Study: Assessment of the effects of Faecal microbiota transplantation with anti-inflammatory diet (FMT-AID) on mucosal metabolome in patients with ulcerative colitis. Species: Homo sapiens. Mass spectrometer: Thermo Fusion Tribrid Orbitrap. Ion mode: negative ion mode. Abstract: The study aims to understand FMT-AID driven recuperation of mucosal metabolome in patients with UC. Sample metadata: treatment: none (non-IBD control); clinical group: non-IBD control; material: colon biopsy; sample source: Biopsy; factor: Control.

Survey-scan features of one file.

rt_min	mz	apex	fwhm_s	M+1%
6.29	468.2831	1.4e4	9	-
6.29	674.3006	1.3e4	7	-
6.29	426.2362	1.1e4	9	-
6.29	286.9699	1.1e4	82	-
6.29	222.9502	1.1e4	37	-
6.32	91.0131	4.3e4	18	-
6.32	315.0965	3.4e4	7	-
6.32	393.1234	3.0e4	85	-
6.32	357.2146	2.7e4	27	-
6.32	320.0753	2.1e4	9	-
6.32	89.0336	1.7e4	110	-
6.32	365.8838	1.6e4	116	-
6.32	617.2793	1.6e4	11	-
6.32	176.9603	1.5e4	258	-
6.32	258.9162	1.1e4	96	-
6.32	220.0252	1.1e4	25	-
6.32	141.0556	1.1e4	457	-
6.32	332.1642	9.2e3	14	-
6.35	314.2087	7.8e4	11	16
6.35	284.1618	6.1e4	14	14
6.35	146.9611	3.9e4	320	-
6.35	90.9934	3.5e4	25	-
6.35	263.1403	3.5e4	12	-
6.35	414.2141	1.7e4	7	-
6.35	275.8799	1.6e4	114	-
6.35	515.2836	1.6e4	9	-
6.35	119.9468	1.3e4	100	-
6.35	660.3214	1.0e4	7	-
6.35	562.2523	9.9e3	9	-
6.35	535.0375	9.8e3	112	-
6.35	116.9308	9.6e3	36	-
6.38	544.2740	9.2e4	9	22
6.38	178.9777	4.7e4	212	-
6.38	91.0129	3.5e4	16	-
6.38	497.2731	3.3e4	11	-
6.38	381.2145	2.7e4	12	-
6.38	854.3909	2.5e4	7	-
6.38	324.1931	2.1e4	18	-
6.38	590.2584	2.0e4	7	-
6.38	732.2887	1.9e4	11	35
6.38	357.1781	1.6e4	9	-
6.38	173.5387	1.2e4	59	-
6.38	759.2995	1.2e4	7	-
6.38	376.0864	1.0e4	114	-
6.38	557.3421	9.3e3	9	-
6.41	89.0148	1.8e4	92	-
6.41	471.2098	1.3e4	7	-
6.41	230.1035	1.3e4	16	-
6.41	126.0195	1.2e4	379	-
6.41	545.2581	1.1e4	7	-
6.41	541.2632	8.9e3	14	-
6.41	172.0615	8.8e3	16	-
6.44	90.9939	4.4e4	14	-
6.44	194.0459	1.6e4	73	-
6.44	442.2673	1.5e4	11	-
6.44	370.1622	1.4e4	9	-
6.44	729.3434	1.3e4	9	-
6.44	441.2356	9.9e3	11	-
6.44	221.0820	8.8e3	69	-
6.47	565.0481	1.1e5	215	-
6.47	533.2402	4.5e4	9	27
6.47	378.9186	4.0e4	148	-
6.47	206.9727	2.8e4	206	-
6.47	442.2310	2.4e4	21	-
6.47	446.9061	1.7e4	119	-
6.47	461.1681	1.5e4	7	-
6.47	521.2369	1.5e4	7	-
6.47	706.3537	1.3e4	11	-
6.47	243.9470	1.2e4	167	-
6.47	198.9317	8.8e3	25	-
6.50	146.9658	1.3e5	100	-
6.50	318.1460	4.7e4	12	-
6.50	369.2146	3.1e4	11	-
6.50	302.1512	1.8e4	9	-
6.50	480.1304	1.7e4	7	-
6.50	104.9537	1.6e4	201	-
6.50	462.1996	1.2e4	9	-
6.50	385.8738	1.2e4	114	-
6.50	400.2204	1.2e4	73	-
6.50	295.1124	1.1e4	7	-
6.50	90.9972	9.0e3	53	-
6.53	102.9566	4.1e4	272	-
6.53	353.8961	1.7e4	114	-
6.53	504.2138	1.7e4	9	-
6.53	429.1993	1.5e4	14	-
6.53	215.9218	9.7e3	84	-
6.53	530.2470	9.4e3	34	-
6.56	316.1880	1.0e5	14	15
6.56	330.2037	6.6e4	11	15
6.56	343.1989	6.3e4	21	19
6.56	335.8911	5.3e4	126	-
6.56	91.0131	4.5e4	28	-
6.56	175.9594	3.7e4	297	-
6.56	493.1944	2.0e4	9	-
6.56	578.2584	1.9e4	7	-
6.56	380.1829	1.8e4	9	-
6.56	229.8743	1.6e4	130	-
6.56	604.2992	1.4e4	9	-
6.56	620.2723	1.4e4	7	-
6.56	306.9378	1.3e4	148	-
6.56	729.3794	1.2e4	9	-
6.56	162.9337	9.1e3	69	-
6.59	371.1938	3.2e4	9	-
6.59	358.1986	3.0e4	18	-
6.59	421.0131	2.9e4	7	-
6.59	438.0033	2.2e4	7	-
6.59	559.2736	1.9e4	11	-
6.59	405.1780	1.8e4	11	-
6.59	312.1567	1.8e4	11	-
6.59	307.8907	1.6e4	171	-
6.59	311.1590	1.4e4	11	-
6.59	532.2053	1.3e4	7	-
6.59	896.4748	1.2e4	7	-
6.59	375.8781	1.1e4	100	-
6.59	114.9897	1.1e4	300	-
6.59	211.9181	1.1e4	158	-
6.59	272.9674	1.1e4	110	-
6.59	222.9500	9.4e3	25	-
6.59	176.9521	8.7e3	92	-
6.62	286.1774	1.2e5	14	14
6.62	129.9756	5.7e4	105	-
6.62	256.9553	2.9e4	190	-
6.62	198.0772	1.9e4	12	-
6.62	754.3746	1.8e4	9	-
6.62	783.3537	1.5e4	9	-
6.62	245.0967	1.4e4	7	-
6.62	427.2200	1.2e4	14	-
6.62	354.1650	9.8e3	21	-
6.62	171.9469	9.4e3	78	-
6.65	429.2067	1.2e5	12	21
6.65	339.1662	7.9e4	9	-
6.65	528.2314	4.9e4	11	-
6.65	383.2303	3.1e4	11	-
6.65	178.0509	2.5e4	12	-
6.65	500.2366	1.9e4	16	-
6.65	758.8695	1.9e4	9	97
6.65	557.2579	1.2e4	7	-
6.65	474.1997	1.2e4	7	-
6.65	502.2523	1.1e4	21	-
6.65	271.9295	9.5e3	85	-
6.67	650.7915	1.2e5	9	50
6.67	402.1343	9.6e4	11	16
6.67	300.1931	9.1e4	16	18
6.67	427.1910	5.7e4	11	29
6.67	444.2467	2.9e4	16	-
6.67	327.1352	1.9e4	9	-
6.67	628.2951	1.8e4	12	-
6.67	514.2762	1.6e4	7	-
6.67	484.2416	1.6e4	20	-
6.67	289.8856	1.4e4	124	-
6.67	458.2260	1.4e4	18	-
6.67	497.1942	1.4e4	9	-
6.67	604.2301	1.2e4	11	-
6.67	661.7825	1.1e4	7	-
6.67	355.1989	8.8e3	11	-
6.67	415.1626	8.7e3	12	-
6.70	431.2150	9.2e4	11	17
6.70	472.2415	4.0e4	25	24
6.70	204.0700	3.6e4	11	-
6.70	261.1246	3.1e4	41	-
6.70	399.2251	2.5e4	12	-
6.70	550.2522	2.3e4	16	-
6.70	191.9462	2.1e4	254	-
6.70	353.1456	1.3e4	11	-
6.70	518.2469	1.2e4	7	-
6.70	195.0663	1.2e4	37	-
6.70	438.2361	1.1e4	9	-
6.70	316.5319	1.0e4	108	-
6.70	471.2573	9.0e3	7	-
6.70	273.0706	8.9e3	7	-
6.73	417.2357	5.3e4	12	26
6.73	478.2310	5.2e4	11	23
6.73	256.0804	3.5e4	9	-
6.73	332.1254	2.7e4	7	-
6.73	178.9490	2.5e4	237	-
6.73	401.2044	2.4e4	11	-
6.73	414.2361	1.9e4	34	-
6.73	166.9243	1.2e4	228	-
6.76	159.0662	9.9e4	452	-
6.76	456.2466	8.0e4	11	26
6.76	213.0769	6.4e4	9	-
6.76	342.1673	4.1e4	12	-
6.76	376.1517	3.4e4	9	-
6.76	149.0243	3.2e4	16	-
6.76	387.2252	2.2e4	16	-
6.76	632.2247	1.6e4	16	-
6.76	128.9594	1.6e4	411	-
6.76	316.1517	1.6e4	7	-
6.76	514.2523	1.6e4	9	-
6.76	174.9514	1.5e4	238	-
6.76	633.2676	1.5e4	7	-
6.76	411.2614	1.3e4	7	-
6.76	426.2361	1.1e4	20	-
6.76	560.2581	1.1e4	9	-
6.76	291.8838	1.0e4	107	-
6.76	429.2357	1.0e4	27	-
6.76	418.0970	8.9e3	82	-
6.79	164.9272	3.8e4	213	-
6.79	174.0020	2.3e4	82	-
6.79	685.3062	2.3e4	7	76
6.79	605.2217	2.2e4	12	-
6.79	369.2146	2.2e4	11	-
6.79	455.2514	2.1e4	12	-
6.79	303.0447	1.6e4	20	-
6.79	380.1829	1.6e4	7	-
6.79	421.2095	1.4e4	16	-
6.79	390.1710	1.1e4	16	-
6.82	326.2087	4.2e4	12	-
6.82	91.0016	2.7e4	12	-
6.82	442.2310	2.0e4	7	-
6.82	435.1744	1.5e4	9	-
6.82	601.2846	1.3e4	18	-
6.82	440.2517	8.8e3	11	-
6.85	327.1176	5.9e4	11	-
6.85	531.2787	3.7e4	11	-
6.85	322.1257	2.2e4	9	-
6.85	743.4064	2.1e4	9	-
6.85	295.1068	2.0e4	9	-
6.85	381.2146	1.3e4	11	-
6.85	449.2043	1.1e4	18	-
6.88	229.1195	2.1e4	12	-
6.88	311.1590	1.9e4	11	-
6.88	359.0555	1.8e4	11	-
6.88	592.2486	1.7e4	7	-
6.88	490.1949	1.4e4	9	-
6.88	453.2336	1.1e4	9	-
6.88	215.0926	1.0e4	96	-
6.88	421.2223	1.0e4	7	-
6.88	458.0777	1.0e4	52	-
6.88	514.8936	8.9e3	44	-
6.91	324.0583	6.6e4	23	-
6.91	91.0132	4.1e4	21	-
6.91	543.2787	3.9e4	9	-
6.91	463.1836	3.3e4	9	-
6.91	630.3109	3.1e4	9	-
6.91	280.9384	2.0e4	172	-
6.91	196.9853	1.8e4	43	-
6.91	473.2254	1.7e4	28	-
6.91	295.1123	1.3e4	7	-
6.91	173.5388	1.1e4	32	-
6.91	588.2163	1.0e4	18	-
6.94	545.2737	5.2e4	11	35
6.94	400.2204	2.9e4	11	-
6.94	366.1649	1.4e4	12	-
6.94	330.1672	1.0e4	7	-
6.94	88.0120	9.7e3	91	-
6.94	447.1900	9.5e3	21	-
6.94	470.2623	8.7e3	18	-
6.97	500.2729	2.9e4	16	-
6.97	154.0145	2.0e4	75	-
6.97	671.3264	2.0e4	7	-
6.97	535.2525	1.4e4	7	-
6.97	545.2937	1.2e4	12	-
6.97	470.2986	1.1e4	7	-
7.00	90.9937	3.9e4	34	-
7.00	433.1729	3.2e4	7	-
7.00	626.3522	2.7e4	9	-
7.00	441.2357	2.4e4	11	-
7.00	783.3896	2.1e4	7	-
7.00	356.1466	2.0e4	12	-
7.00	486.2572	1.9e4	78	-
7.00	477.1996	1.8e4	11	-
7.00	556.2991	1.7e4	11	-
7.00	515.2836	1.7e4	16	-
7.00	371.1938	1.3e4	7	-
7.00	542.2835	1.0e4	7	-
7.00	349.9068	1.0e4	133	-
7.00	431.2515	9.4e3	7	-
7.00	184.9503	8.7e3	36	-
7.03	383.1925	9.6e4	9	19
7.03	630.2633	8.0e4	12	28
7.03	652.2954	3.6e4	11	-
7.03	197.0819	3.3e4	11	-
7.03	622.2850	2.7e4	9	-
7.03	89.0256	2.5e4	71	-
7.03	576.2360	2.1e4	11	-
7.03	326.1724	2.0e4	12	-
7.03	462.1496	1.7e4	9	-
7.03	438.5666	1.6e4	117	-
7.03	221.0104	1.2e4	144	-
7.03	428.2517	1.1e4	64	-
7.06	363.1200	1.2e5	9	34
7.06	358.1986	1.1e5	11	16
7.06	177.9570	1.7e4	171	-
7.06	219.9516	1.7e4	133	-
7.06	408.1780	1.2e4	7	-
7.06	542.2948	1.1e4	7	-
7.06	558.2782	9.8e3	11	-
7.06	300.1356	9.8e3	14	-
7.06	116.9309	9.2e3	44	-
7.06	155.0712	9.1e3	39	-
7.09	330.2037	5.5e4	9	17
7.09	583.3101	2.0e4	9	-
7.09	540.2191	1.9e4	7	-
7.09	417.2357	1.4e4	9	-
7.09	233.0069	1.1e4	25	-
7.12	615.3477	9.7e4	9	27
7.12	350.1723	2.6e4	11	-
7.12	320.1618	1.6e4	21	-
7.12	406.1358	1.5e4	89	-
7.12	309.1071	1.4e4	7	-
7.12	587.2686	1.3e4	14	-
7.12	193.9519	1.2e4	158	-
7.15	401.2408	5.7e4	9	-
7.15	486.2935	2.0e4	9	-
7.15	573.2893	1.6e4	18	-
7.15	442.2673	1.3e4	12	-
7.15	193.0142	1.2e4	50	-
7.15	389.1835	1.2e4	12	-
7.15	431.2149	1.1e4	21	-
7.15	557.2941	1.0e4	21	-
7.18	158.0822	1.0e5	14	-
7.18	378.1673	5.4e4	9	-
7.18	421.1368	4.6e4	9	-
7.18	586.2519	3.8e4	7	-
7.18	334.1775	2.7e4	11	-
7.18	487.2413	2.3e4	20	-
7.18	370.1622	2.2e4	12	-
7.18	375.1313	1.7e4	7	-
7.18	681.2355	1.5e4	32	-
7.18	228.9603	1.3e4	210	-
7.18	459.2464	1.3e4	46	-
7.18	694.3903	1.2e4	7	-
7.18	200.0353	1.2e4	7	-
7.18	242.1763	1.0e4	60	-
7.18	269.0603	8.9e3	12	-
7.21	91.0016	3.8e4	25	-
7.21	257.1032	1.3e4	11	-
7.21	256.0287	1.2e4	126	-
7.24	401.2044	6.1e4	9	-
7.24	587.3050	3.2e4	12	-
7.24	392.1830	2.8e4	9	-
7.24	243.1352	2.1e4	12	-
7.24	501.2570	1.9e4	16	-
7.24	373.2095	1.3e4	23	-
7.24	516.2678	1.3e4	64	-
7.24	377.1832	1.3e4	27	-
7.24	442.2310	1.2e4	9	-
7.24	216.0490	1.0e4	9	-
7.27	559.2262	4.5e4	12	21
7.27	293.1145	3.8e4	9	-
7.27	541.2993	1.6e4	16	-
7.27	360.1929	1.5e4	12	-
7.27	502.2519	1.4e4	30	-
7.27	421.2096	1.2e4	9	-
7.27	261.0295	9.6e3	7	-
7.27	474.2365	9.1e3	7	-
7.27	205.0354	9.0e3	34	-
7.27	534.1226	9.0e3	7	-
7.30	144.0454	1.2e5	20	-
7.30	460.2416	4.5e4	11	-
7.30	199.0588	4.0e4	14	-
7.30	157.0505	3.1e4	155	-
7.30	558.2420	3.0e4	12	-
7.30	465.1993	2.8e4	9	-
7.30	529.2628	1.7e4	9	-
7.30	559.3099	1.3e4	7	-
7.30	431.1937	1.3e4	7	-
7.30	613.3208	1.3e4	11	-
7.30	300.1568	1.1e4	14	-
7.30	173.1183	8.9e3	11	-
7.33	427.2188	1.0e5	9	-
7.33	383.2302	4.4e4	20	19
7.33	746.3374	3.4e4	11	43
7.33	182.0822	3.1e4	11	-
7.33	729.3795	2.4e4	7	-
7.33	471.2574	1.8e4	18	-
7.33	518.2623	1.8e4	7	-
7.33	701.3006	1.3e4	11	-
7.33	610.3206	1.3e4	7	-
7.33	377.1356	1.1e4	12	-
7.33	113.0606	1.0e4	53	-
7.33	599.3049	1.0e4	12	-
7.36	542.7358	9.7e4	7	40
7.36	657.3468	5.7e4	9	-
7.36	429.2357	5.0e4	11	-
7.36	786.4012	4.6e4	7	-
7.36	328.2243	4.5e4	11	-
7.36	390.1708	3.6e4	9	-
7.36	615.3000	3.3e4	16	-
7.36	459.2100	3.0e4	11	-
7.36	696.3577	2.9e4	11	-
7.36	220.0172	2.4e4	9	-
7.36	91.0138	1.9e4	18	-
7.36	598.3208	1.9e4	11	-
7.36	658.3057	1.8e4	9	-
7.39	444.2467	4.7e4	9	-
7.39	371.2302	4.7e4	12	19
7.39	506.1895	3.4e4	12	25
7.39	458.2622	2.1e4	18	-
7.39	659.3061	1.8e4	11	-
7.39	550.2501	1.6e4	9	-
7.39	468.2466	1.5e4	12	-
7.39	448.1464	1.2e4	34	-
7.42	208.0615	1.1e5	9	-
7.42	391.1989	4.6e4	9	-
7.42	415.2200	4.4e4	20	18
7.42	436.1729	4.1e4	11	-
7.42	91.0131	3.9e4	25	-
7.42	520.2416	2.5e4	9	-
